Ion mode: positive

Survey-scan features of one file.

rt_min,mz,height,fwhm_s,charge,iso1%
11.15,991.497,4.8e1,4,-,-
11.15,467.125,4.6e1,4,-,-
11.15,1062.423,4.2e1,4,-,-
11.15,302.981,2.9e1,4,-,-
11.15,307.188,2.9e1,5,1,18
11.15,563.174,2.7e1,8,-,-
11.15,229.044,2.6e1,5,-,-
11.15,811.806,1.9e1,4,-,-
11.15,1033.477,1.9e1,3,-,-
11.15,812.803,1.8e1,5,-,-
11.15,532.721,1.5e1,4,-,-
11.15,559.173,8.4e1,7,-,-
11.15,335.255,6.7e1,6,-,-
11.15,470.234,4.7e1,4,-,-
11.15,300.980,4.1e1,5,-,-
11.15,507.268,3.3e1,3,-,-
11.15,155.000,2.6e1,9,-,-
11.16,281.089,3.2e1,2,-,-
11.16,461.189,2.7e1,6,-,-
11.16,247.061,2.3e1,5,-,-
11.16,733.200,1.7e1,2,-,-
11.17,158.001,2.2e1,6,-,-
11.18,775.435,1.8e1,4,-,-
11.20,982.536,7.7e1,3,-,-
11.20,128.955,2.6e1,10,-,-
11.21,500.275,3.3e1,5,-,-
11.21,494.327,3.0e1,6,1,40
11.22,955.568,6.5e1,4,1,70
11.22,471.152,3.4e1,6,-,-
11.22,139.989,3.3e1,10,-,-
11.22,184.986,2.2e1,5,-,-
11.23,460.275,2.3e1,5,-,-
11.23,1014.538,2.0e1,6,-,-
11.25,526.267,2.4e1,3,-,-
11.25,525.769,1.5e1,4,-,-
11.26,1352.407,2.3e1,4,-,-
11.26,143.961,2.0e1,6,-,-
11.26,536.211,1.8e1,3,-,-
11.26,1352.371,2.2e1,6,-,-
11.27,542.319,7.8e1,5,1,39
